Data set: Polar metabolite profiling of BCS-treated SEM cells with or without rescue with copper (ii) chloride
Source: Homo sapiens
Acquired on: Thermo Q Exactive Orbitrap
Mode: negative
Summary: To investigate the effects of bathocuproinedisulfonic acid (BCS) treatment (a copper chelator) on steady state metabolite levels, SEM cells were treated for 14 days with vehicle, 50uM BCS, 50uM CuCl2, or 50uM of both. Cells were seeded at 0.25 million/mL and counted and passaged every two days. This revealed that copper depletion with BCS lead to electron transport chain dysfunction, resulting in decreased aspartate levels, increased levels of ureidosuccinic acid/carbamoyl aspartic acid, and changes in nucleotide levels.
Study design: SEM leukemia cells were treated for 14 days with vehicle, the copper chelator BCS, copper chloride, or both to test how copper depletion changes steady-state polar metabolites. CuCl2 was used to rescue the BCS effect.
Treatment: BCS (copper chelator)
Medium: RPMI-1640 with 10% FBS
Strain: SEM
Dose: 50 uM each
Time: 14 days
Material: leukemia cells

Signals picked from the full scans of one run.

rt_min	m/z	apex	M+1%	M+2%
0.17	75.009	9.6e6	-	-
0.33	75.009	9.6e6	-	-
0.35	91.022	3.4e6	-	-
0.49	75.009	9.4e6	-	-
0.70	75.009	9.3e6	-	-
0.75	91.022	3.6e6	-	-
0.79	75.009	9.1e6	-	-
0.89	75.009	9.0e6	-	-
0.96	91.022	3.9e6	-	-
1.05	75.009	8.5e6	-	-
1.13	94.981	4.7e6	-	-
1.41	75.009	8.7e6	-	-
1.54	94.981	4.8e6	-	-
1.74	883.541	2.6e6	54	-
1.74	339.200	2.5e6	21	-
1.76	654.305	6.2e6	31	5
1.76	885.556	1.7e7	52	19
1.76	311.169	1.1e7	16	4
1.76	325.185	9.1e6	19	4
1.76	788.551	7.5e6	44	17
1.76	834.534	2.9e6	58	-
1.76	836.552	2.6e6	56	-
1.79	283.264	1.8e7	19	3
1.79	75.009	9.8e6	-	-
1.79	766.546	3.2e6	54	-
1.79	284.259	2.9e6	19	-
1.79	312.291	2.5e6	24	-
1.79	764.530	2.1e6	41	-
1.81	297.153	5.5e6	20	-
1.81	255.233	2.4e7	16	-
1.81	224.002	2.0e6	-	-
1.84	422.996	5.6e8	20	9
1.84	379.007	4.9e8	17	9
1.84	226.018	1.3e8	9	4
1.84	333.014	5.5e7	16	15
1.84	242.013	4.5e7	9	4
1.84	306.985	4.2e7	14	9
1.84	454.969	8.3e6	20	17
1.84	276.988	3.8e6	-	-
1.84	180.013	3.8e6	10	-
1.84	275.979	3.2e6	-	-
1.84	260.992	3.0e6	19	-
1.84	265.029	2.2e6	17	-
1.86	153.997	8.2e7	7	5
1.86	350.976	3.7e7	13	9
1.86	847.008	2.9e7	39	27
1.86	332.006	9.7e6	-	-
1.86	347.035	8.0e6	14	6
1.86	349.009	7.2e6	-	-
1.86	152.989	6.9e6	-	-
1.86	391.024	2.6e6	18	-
1.88	364.988	6.0e6	19	-
1.88	408.981	5.4e6	16	15
1.88	422.937	2.7e6	-	-
1.88	378.957	2.6e6	-	-
1.88	423.057	2.5e6	-	-
1.88	374.246	1.1e7	25	4
1.88	293.176	6.4e6	19	-
1.88	169.992	6.3e6	-	-
1.88	798.254	2.0e6	55	-
1.90	274.003	7.0e6	9	4
1.91	309.171	2.9e6	-	-
1.91	846.594	2.7e6	44	-
1.91	199.170	2.1e6	12	-
1.93	94.981	4.7e6	-	-
1.93	820.576	4.1e6	45	16
1.98	547.963	1.5e7	26	39
1.98	171.139	4.3e6	11	-
1.98	763.567	2.1e6	51	19
2.00	394.965	8.3e6	16	9
2.00	257.981	2.1e6	-	-
2.03	157.123	1.4e7	10	-
2.05	212.012	2.1e6	10	33
2.07	333.092	1.1e7	17	4
2.07	289.102	3.1e6	16	5
2.08	192.049	1.4e7	10	4
2.08	165.041	5.9e6	4	10
2.10	143.108	9.7e6	9	-
2.12	373.130	3.6e6	22	3
2.18	242.176	5.2e6	13	-
2.20	129.092	1.2e7	8	-
2.23	457.054	3.8e6	24	8
2.23	208.008	2.6e6	10	-
2.33	155.986	5.2e7	7	33
2.33	115.076	2.5e7	6	-
2.33	199.976	1.3e7	8	33
2.33	141.983	7.6e6	7	31
2.33	161.036	6.5e6	9	-
2.33	125.988	5.5e6	7	34
2.33	129.056	4.4e6	5	-
2.33	312.996	3.4e6	11	9
2.33	237.052	2.9e6	12	19
2.35	515.981	3.8e6	24	10
2.35	135.056	4.3e7	8	-
2.35	259.031	1.7e7	28	-
2.35	165.067	2.8e6	-	-
2.35	121.041	2.7e6	-	-
2.38	75.009	9.0e6	-	-
2.53	75.009	8.8e6	-	-
2.65	91.022	4.9e6	-	-
2.73	75.009	8.4e6	-	-
2.75	232.987	2.6e6	-	-
2.78	170.002	1.7e7	8	32
2.78	126.012	2.1e6	8	30
2.80	261.937	2.2e6	-	-
2.85	259.532	3.4e6	-	-
2.90	259.031	1.1e7	4	-
2.90	178.992	5.1e6	8	5
2.90	195.030	3.4e6	10	-
2.90	227.020	3.3e6	10	-
2.95	254.067	2.3e6	14	2
2.95	121.029	4.8e6	6	-
3.08	83.014	6.0e6	-	-
3.08	148.994	2.9e6	-	-
3.13	111.009	4.7e7	5	1
3.18	91.022	4.3e6	-	-
3.25	151.040	2.5e6	9	-
3.28	75.009	8.6e6	-	-
3.30	410.960	7.4e6	16	9
3.30	124.991	3.7e6	-	-
3.37	458.909	3.0e7	18	17
3.37	381.970	3.9e6	14	-
3.37	223.025	2.6e6	16	-
3.40	126.968	7.7e6	-	-
3.45	124.994	3.1e6	-	-
3.47	75.009	8.4e6	-	-
3.47	136.004	2.2e6	7	-
3.50	122.991	9.6e6	-	-
3.52	126.968	1.1e7	-	-
3.52	94.981	5.9e6	-	-
3.52	168.984	4.8e6	-	-
3.55	129.019	4.8e6	-	-
3.56	428.933	3.8e7	17	-
3.57	338.958	1.3e7	14	15
3.57	292.964	1.3e7	-	-
3.57	854.889	4.6e6	-	-
3.57	365.975	3.8e6	-	-
3.59	426.937	3.2e8	17	-
3.59	430.929	2.2e6	-	-
3.62	142.963	7.2e6	6	-
3.67	110.991	2.6e7	-	-
3.67	114.968	2.5e6	-	-
3.69	289.953	3.4e6	-	-
3.72	822.914	1.0e7	32	31
3.72	186.957	7.0e6	-	-
3.72	153.007	2.0e6	-	-
3.76	184.961	7.1e7	-	-
3.76	154.963	3.9e7	-	-
3.76	170.958	4.3e6	-	-
3.78	382.947	3.2e6	-	-
3.79	228.951	1.7e7	-	-
3.79	124.994	7.6e6	-	-
3.81	126.968	1.4e7	-	-
3.81	117.019	3.0e6	-	-
3.84	394.993	8.5e6	-	-
3.84	136.004	3.7e6	-	-
3.84	291.957	3.5e6	-	-
3.84	155.966	3.0e6	-	-
3.89	258.000	3.7e6	-	-
3.89	197.977	2.6e6	-	-
3.93	151.981	6.0e6	-	-
3.93	198.002	2.3e6	-	-
3.96	110.991	5.3e7	-	-
3.96	153.993	1.0e7	-	-
3.96	185.965	6.2e6	-	-
3.96	123.009	4.8e6	-	-
3.96	87.996	2.0e6	-	-
3.98	395.188	2.0e6	-	-
3.98	259.970	2.6e6	-	-
4.01	394.931	5.2e6	-	-
4.01	398.967	3.0e6	-	-
4.01	257.865	2.9e6	-	-
4.03	260.005	2.0e6	-	-
4.06	154.985	7.0e6	-	-
4.06	255.982	2.2e6	-	-
4.10	156.959	4.4e6	-	-
4.10	207.982	2.6e6	-	-
4.10	176.984	2.2e6	-	-
4.10	126.986	2.2e6	-	-
4.13	394.993	1.1e7	-	-
4.13	107.991	6.5e6	-	-
4.15	226.009	3.5e6	-	-
4.15	87.997	3.2e6	-	-
4.15	139.023	2.6e6	-	-
4.15	199.991	2.3e6	-	-
4.18	140.982	1.9e7	-	-
4.18	257.867	5.6e6	-	-
4.18	167.005	3.6e6	-	-
4.20	94.996	2.4e6	-	-
4.23	111.009	5.5e6	-	-
4.23	197.977	3.7e6	-	-
4.25	154.985	1.0e7	-	-
4.25	138.968	4.0e6	-	-
4.30	106.996	4.3e6	-	-
4.32	394.992	1.2e7	-	-
4.32	262.988	2.6e6	-	-
4.35	394.931	6.5e6	-	-
4.35	212.018	3.1e6	-	-
4.35	139.023	2.6e6	-	-
4.35	233.977	2.6e6	-	-
